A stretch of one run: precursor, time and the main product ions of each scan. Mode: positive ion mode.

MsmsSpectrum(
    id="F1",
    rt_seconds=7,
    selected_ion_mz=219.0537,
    ms2=[(177.0446,100),(98.9755,74),(195.0535,52),(116.9837,48),(56.9672,46),(195.0184,44),(158.0120,42),(177.0103,31),(153.0045,22),(200.0546,14)]
)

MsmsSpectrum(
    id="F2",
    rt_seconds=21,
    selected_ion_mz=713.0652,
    ms2=[(338.0310,100),(340.0280,84),(446.0277,35),(336.0338,29),(444.0306,21),(499.0275,18),(285.0300,17),(342.0242,17),(448.0244,15),(179.0296,13)]
)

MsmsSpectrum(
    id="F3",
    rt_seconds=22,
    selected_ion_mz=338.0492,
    ms2=[(144.1016,100),(162.1127,45),(202.9690,32),(203.0505,29),(198.0996,13),(198.0544,8),(156.8746,4),(144.1255,3)]
)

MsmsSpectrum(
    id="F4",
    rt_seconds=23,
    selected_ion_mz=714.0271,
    ms2=[(260.9273,100),(604.9106,69),(276.9014,66),(440.9078,54),(522.9118,40),(284.9716,30),(424.9327,27),(300.9474,23),(292.8748,23),(506.9375,21)]
)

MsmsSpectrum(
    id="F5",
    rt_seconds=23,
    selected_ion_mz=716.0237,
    ms2=[(260.9243,100),(604.9119,87),(276.9004,83),(440.9086,62),(292.8736,43),(284.9688,38),(522.9093,35),(300.9429,31),(294.8736,27),(218.9418,27)]
)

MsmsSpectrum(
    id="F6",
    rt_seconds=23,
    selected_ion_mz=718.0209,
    ms2=[(604.9164,100),(276.9000,78),(260.9278,74),(522.9117,74),(292.8757,57),(440.9059,44),(316.9192,43),(300.9465,39),(294.8744,36),(218.9419,34)]
)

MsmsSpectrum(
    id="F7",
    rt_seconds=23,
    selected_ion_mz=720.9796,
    ms2=[(294.8724,100),(540.8813,77),(556.8582,65),(276.9005,62),(604.9091,61),(292.8755,57),(300.9458,56),(458.8777,51),(278.8979,51),(316.9200,50)]
)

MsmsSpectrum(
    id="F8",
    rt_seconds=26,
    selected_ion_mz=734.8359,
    ms2=[(316.9194,100),(594.8751,67),(496.8981,64),(234.9165,49),(692.8530,40),(218.9429,40),(332.8936,30),(292.8731,29),(414.8986,28),(300.9451,27)]
)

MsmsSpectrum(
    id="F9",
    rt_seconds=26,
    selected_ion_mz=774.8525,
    ms2=[(316.9191,100),(594.8745,92),(496.8987,86),(774.8566,72),(578.9029,47),(234.9162,34),(218.9426,33),(398.9234,30),(300.9461,28),(332.8935,27)]
)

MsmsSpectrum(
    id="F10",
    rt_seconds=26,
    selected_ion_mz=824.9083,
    ms2=[(316.9197,100),(594.8741,85),(496.9004,71),(774.8574,69),(300.9454,46),(824.9156,44),(480.9245,41),(578.9040,41),(218.9426,32),(234.9164,30)]
)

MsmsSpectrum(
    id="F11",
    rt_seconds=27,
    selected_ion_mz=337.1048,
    ms2=[(218.9418,100),(337.1053,39),(316.9199,33),(234.9159,27),(300.9464,20),(136.9400,18),(202.9667,7),(317.1931,4),(317.1336,4),(138.9362,3)]
)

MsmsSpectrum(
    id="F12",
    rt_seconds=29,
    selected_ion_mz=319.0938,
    ms2=[(136.9406,100),(138.9372,23),(319.0962,15),(218.9370,7),(219.1193,4),(219.1715,4),(195.0518,4),(135.0785,3),(133.0977,3),(177.0394,3)]
)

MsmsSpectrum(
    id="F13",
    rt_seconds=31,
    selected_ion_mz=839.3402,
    ms2=[(453.1664,100),(425.1357,73),(839.3396,21)]
)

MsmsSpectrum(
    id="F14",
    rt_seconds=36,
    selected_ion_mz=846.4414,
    ms2=[(415.2098,100),(432.2365,56),(846.4384,40),(119.0854,13),(281.1380,12),(135.0802,5),(579.3493,4),(397.2001,3),(295.1169,3)]
)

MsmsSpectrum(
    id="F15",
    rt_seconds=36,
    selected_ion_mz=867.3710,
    ms2=[(453.1663,100),(867.3675,36),(454.5550,27),(454.7213,21),(454.8806,17),(454.0591,13),(454.4102,11),(454.3792,11),(455.0574,10),(454.2449,8)]
)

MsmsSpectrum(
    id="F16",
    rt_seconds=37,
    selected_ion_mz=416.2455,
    ms2=[(119.0858,100),(120.0889,48),(135.0800,8),(136.0835,3),(133.0645,3),(281.1375,2),(117.0698,2)]
)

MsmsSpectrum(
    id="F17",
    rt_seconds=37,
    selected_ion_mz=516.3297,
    ms2=[(473.2635,100),(416.2134,83),(415.2109,41),(102.1278,32),(516.3292,22),(281.1397,2)]
)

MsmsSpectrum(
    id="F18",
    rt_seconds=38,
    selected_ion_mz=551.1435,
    ms2=[(473.2627,100),(416.2125,79),(453.1671,58),(415.2104,41),(516.3295,33),(551.1371,6),(281.1346,3)]
)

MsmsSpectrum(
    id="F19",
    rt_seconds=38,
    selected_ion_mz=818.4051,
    ms2=[(415.2108,100),(432.2381,57),(616.4623,48),(558.4197,28),(473.2638,21),(387.1813,20),(453.1664,20),(416.2131,16),(818.4129,15),(119.0852,14)]
)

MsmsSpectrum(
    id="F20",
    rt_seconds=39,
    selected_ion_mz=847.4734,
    ms2=[(416.2149,100),(415.2105,98),(432.2373,48),(433.2419,45),(119.0861,13),(281.1387,8),(135.0806,4),(120.0892,4),(282.1418,3)]
)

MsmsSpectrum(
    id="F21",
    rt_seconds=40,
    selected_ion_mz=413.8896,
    ms2=[(119.0854,100),(133.0644,28),(135.0790,17),(354.0264,16),(117.0719,11),(134.0728,11),(199.1163,9),(120.0880,6),(163.1083,6),(263.0877,6)]
)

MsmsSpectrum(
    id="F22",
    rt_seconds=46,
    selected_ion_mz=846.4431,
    ms2=[(415.2101,100),(432.2372,47),(846.4406,26),(119.0857,12),(281.1383,10),(135.0803,3),(674.5034,2),(397.2001,2),(295.1169,2)]
)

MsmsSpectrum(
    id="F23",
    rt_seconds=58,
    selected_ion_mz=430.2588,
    ms2=[(133.0646,100),(415.2093,69),(135.0804,31),(251.1277,28),(119.0852,25),(281.1399,17),(430.2566,14),(398.2051,9),(264.1330,5),(279.1267,4)]
)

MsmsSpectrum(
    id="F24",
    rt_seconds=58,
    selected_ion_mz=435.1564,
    ms2=[(415.2101,100),(133.0651,73),(251.1272,47),(435.1544,23),(430.2623,21),(281.1375,19),(135.0798,12),(279.1194,7),(430.3354,7),(395.1804,6)]
)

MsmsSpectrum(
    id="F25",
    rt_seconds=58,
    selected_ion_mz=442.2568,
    ms2=[(437.1927,100),(119.0854,13),(415.2095,13),(442.2578,12),(397.1992,5),(263.1256,4),(435.1558,4),(430.2579,3),(251.1255,3),(303.1195,3)]
)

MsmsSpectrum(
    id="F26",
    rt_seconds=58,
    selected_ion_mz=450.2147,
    ms2=[(437.1926,100),(442.2573,19),(415.2091,11),(119.0851,10),(397.1995,7),(450.2141,6),(263.1265,5),(433.1760,5),(430.2565,4),(251.1289,4)]
)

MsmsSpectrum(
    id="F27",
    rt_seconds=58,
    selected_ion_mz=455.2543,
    ms2=[(437.1915,100),(442.2576,22),(415.2087,13),(59.0626,10),(450.2126,9),(455.2496,9),(263.1271,7),(433.1771,7),(397.1966,5),(430.2564,5)]
)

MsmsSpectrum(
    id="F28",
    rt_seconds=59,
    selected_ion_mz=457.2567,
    ms2=[(437.1937,100),(455.1662,31),(442.2626,23),(433.1797,16),(415.2081,13),(59.0627,12),(397.2000,7),(455.2497,6),(455.2693,6),(435.1548,5)]
)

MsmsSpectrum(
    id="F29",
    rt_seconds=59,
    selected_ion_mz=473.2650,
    ms2=[(460.2685,100),(415.2109,89),(59.0632,51),(473.2634,50),(437.1921,33),(281.1373,13),(135.0806,13),(455.1684,12),(119.0865,9),(442.2585,7)]
)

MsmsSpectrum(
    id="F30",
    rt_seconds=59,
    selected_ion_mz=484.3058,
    ms2=[(415.2093,100),(460.2683,94),(473.2640,80),(437.1931,39),(484.3038,18),(88.1134,15),(281.1380,12),(431.3522,8),(467.3735,8),(442.2598,7)]
)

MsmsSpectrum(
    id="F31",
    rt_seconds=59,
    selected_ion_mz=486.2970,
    ms2=[(460.2682,100),(415.2100,90),(473.2628,84),(437.1938,38),(486.2953,15),(467.3679,15),(484.3052,14),(431.3531,14),(455.2491,13),(88.1130,12)]
)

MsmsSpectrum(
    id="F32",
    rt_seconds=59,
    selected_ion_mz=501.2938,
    ms2=[(460.2691,100),(473.2620,77),(415.2114,73),(437.1935,30),(486.2995,22),(467.3680,17),(484.3073,17),(501.2925,16),(431.3517,12),(449.3639,11)]
)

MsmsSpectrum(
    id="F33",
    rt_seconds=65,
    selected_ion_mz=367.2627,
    ms2=[(230.2455,100),(367.2578,40),(88.1150,18),(311.2010,13),(311.2300,7),(223.1585,6),(135.0941,5),(135.1199,5),(133.1025,5),(133.0921,5)]
)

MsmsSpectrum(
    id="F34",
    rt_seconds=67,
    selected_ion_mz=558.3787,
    ms2=[(542.3229,100),(468.3090,34),(184.0728,29),(558.3776,8),(525.1755,8),(524.3143,7),(230.2476,6),(367.2619,6),(372.3097,4),(450.2957,4)]
)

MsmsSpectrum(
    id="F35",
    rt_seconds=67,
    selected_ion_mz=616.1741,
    ms2=[(542.3237,100),(616.1750,82),(468.3064,34),(184.0723,18),(557.1622,11),(558.3856,9),(525.1810,6),(367.2621,5),(372.3097,5),(524.3098,5)]
)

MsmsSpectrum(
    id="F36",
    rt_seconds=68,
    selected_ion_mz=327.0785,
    ms2=[(149.0216,100),(274.2719,83),(205.0852,11),(209.0838,11),(279.1599,10),(191.0707,10),(279.0900,9),(219.0569,5),(195.0567,4),(195.0188,4)]
)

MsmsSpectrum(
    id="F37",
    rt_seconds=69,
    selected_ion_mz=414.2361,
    ms2=[(397.1992,100),(263.1271,42),(119.0851,23),(274.2728,23),(135.0793,22),(133.0637,15),(207.0993,15),(149.0221,11),(414.2386,6),(199.1105,5)]
)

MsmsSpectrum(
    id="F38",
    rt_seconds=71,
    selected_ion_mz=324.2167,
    ms2=[(301.1396,100),(149.0217,96),(198.9868,31),(205.0881,10),(209.0851,5),(241.0354,3),(171.0827,2)]
)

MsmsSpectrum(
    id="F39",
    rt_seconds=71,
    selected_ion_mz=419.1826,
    ms2=[(397.2007,100),(398.2020,58),(419.1805,54),(263.1278,39),(399.2447,35),(398.3229,32),(207.1010,27),(299.1609,21),(208.1040,12),(199.0713,11)]
)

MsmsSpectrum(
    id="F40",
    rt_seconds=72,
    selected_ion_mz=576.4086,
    ms2=[(568.3406,100),(184.0726,38),(544.3383,32),(520.3381,21),(576.4103,9),(550.3275,5),(518.3223,2),(526.3278,2)]
)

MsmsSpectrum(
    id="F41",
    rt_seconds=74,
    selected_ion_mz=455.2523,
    ms2=[(59.0625,100),(435.1579,85),(444.3314,41),(427.3056,35),(455.2542,33),(399.2509,32),(315.1805,26),(399.2097,11),(299.1605,9),(444.2637,6)]
)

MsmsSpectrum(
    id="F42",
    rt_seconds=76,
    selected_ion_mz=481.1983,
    ms2=[(481.2001,100),(425.3461,58),(291.1561,52),(133.0638,45),(133.0773,29),(467.2750,27),(141.0934,15),(249.1074,10),(59.0597,2)]
)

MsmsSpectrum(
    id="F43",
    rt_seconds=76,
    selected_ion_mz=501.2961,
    ms2=[(133.0644,100),(249.1110,98),(59.0621,89),(481.1971,65),(488.2977,62),(501.2949,50),(231.0994,23),(309.1709,21),(415.2090,19),(488.3542,18)]
)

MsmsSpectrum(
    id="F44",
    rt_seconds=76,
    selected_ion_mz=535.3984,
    ms2=[(526.2924,100),(385.2709,47),(249.1101,37),(501.2935,31),(481.1952,29),(488.2991,25),(488.3457,16),(508.2798,13),(501.3897,12),(231.1000,10)]
)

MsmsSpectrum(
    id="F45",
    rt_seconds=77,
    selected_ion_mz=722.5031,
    ms2=[(566.3192,100),(722.5026,45),(507.2459,44),(606.2922,37),(542.3190,33),(483.2463,16),(547.2191,7),(617.1743,5),(705.4775,4),(337.2741,3)]
)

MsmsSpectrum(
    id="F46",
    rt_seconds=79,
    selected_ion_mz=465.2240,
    ms2=[(371.1981,100),(465.2235,53),(159.0188,38),(405.1673,18),(133.0629,12),(249.1187,11),(215.0808,11),(147.1209,9),(353.3225,5),(147.0768,4)]
)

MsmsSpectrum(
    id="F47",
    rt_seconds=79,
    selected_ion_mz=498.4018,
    ms2=[(494.3216,100),(184.0724,56),(482.3211,50),(478.2936,21),(337.2714,18),(371.1974,13),(465.2245,11),(498.3989,9),(476.3069,9),(464.3118,7)]
)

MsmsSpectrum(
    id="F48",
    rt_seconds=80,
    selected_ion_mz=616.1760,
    ms2=[(558.2950,100),(522.3442,81),(590.3199,49),(582.2949,49),(616.1738,31),(531.2532,21),(499.2193,20),(590.4243,19),(523.2217,11),(494.3190,10)]
)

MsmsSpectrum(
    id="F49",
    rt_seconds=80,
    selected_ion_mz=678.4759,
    ms2=[(558.2923,100),(522.3426,79),(590.3205,56),(616.1777,54),(582.2952,48),(678.4713,42),(531.2473,21),(590.4207,20),(499.2179,19),(523.2195,11)]
)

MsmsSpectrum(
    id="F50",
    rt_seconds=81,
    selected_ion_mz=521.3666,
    ms2=[(184.0734,100),(503.3318,29),(185.0761,19),(104.1079,12),(124.9997,4),(502.3287,4),(519.6796,3),(105.1108,3),(338.2765,2)]
)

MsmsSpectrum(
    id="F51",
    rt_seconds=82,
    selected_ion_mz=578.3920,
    ms2=[(520.3384,100),(544.3380,79),(184.0729,36),(578.3918,10),(526.3274,9),(502.3271,4)]
)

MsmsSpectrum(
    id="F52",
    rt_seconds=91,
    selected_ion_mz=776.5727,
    ms2=[(776.5717,100),(732.5453,58),(591.3574,12),(547.3318,6),(133.0853,3),(177.1115,2),(759.5444,1)]
)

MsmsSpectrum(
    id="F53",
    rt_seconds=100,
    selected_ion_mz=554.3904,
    ms2=[(496.3398,100),(546.3556,93),(184.0728,32),(534.2940,13),(554.3922,9),(522.3524,7),(528.3439,7),(518.3200,5),(478.3294,4),(459.2455,3)]
)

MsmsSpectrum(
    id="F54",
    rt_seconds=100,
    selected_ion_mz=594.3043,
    ms2=[(556.4411,100),(371.2272,36),(594.3074,32),(496.3388,28),(546.3533,17),(539.4175,6),(498.3459,5),(534.2893,5),(133.0853,4),(177.1114,4)]
)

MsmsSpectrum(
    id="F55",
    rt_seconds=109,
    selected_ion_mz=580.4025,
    ms2=[(522.3548,100),(184.0728,12),(580.4064,11),(504.3438,5)]
)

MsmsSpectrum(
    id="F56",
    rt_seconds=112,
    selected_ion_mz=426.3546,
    ms2=[(426.3569,100),(195.1222,64),(363.3095,29),(380.3339,11),(338.2093,7),(133.0866,7),(85.0300,6),(177.1110,4),(151.0941,4),(409.3274,2)]
)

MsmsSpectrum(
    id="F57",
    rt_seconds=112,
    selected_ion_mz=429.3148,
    ms2=[(426.3551,100),(195.1216,38),(429.3171,37),(363.3088,23),(380.3380,9),(409.3330,5),(367.2802,4),(338.2177,3),(380.2587,3),(320.1910,2)]
)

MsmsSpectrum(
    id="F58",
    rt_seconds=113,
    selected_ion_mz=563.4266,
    ms2=[(544.3358,100),(485.2621,66),(563.4255,40),(339.2482,14),(339.2868,5)]
)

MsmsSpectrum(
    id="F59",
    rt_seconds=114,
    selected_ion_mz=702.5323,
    ms2=[(702.5351,100),(503.3053,15),(572.3686,11),(563.4260,5),(544.3342,4),(133.0854,4),(572.4604,4),(177.1113,3),(485.2625,2),(685.5064,1)]
)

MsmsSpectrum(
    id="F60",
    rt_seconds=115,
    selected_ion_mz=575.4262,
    ms2=[(570.4559,100),(371.2271,34),(510.3554,10),(553.4288,4),(177.1117,4),(133.0856,3),(327.1993,2),(512.3606,2)]
)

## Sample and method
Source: Homo sapiens
Study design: Human plasma lipidomics after dietary interventions: a saturated versus monounsaturated fat diet for 4 weeks, or overfeeding for 2 weeks. Runs are mostly individual plasma samples plus reference pooled samples.
Run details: material: plasma
Dataset: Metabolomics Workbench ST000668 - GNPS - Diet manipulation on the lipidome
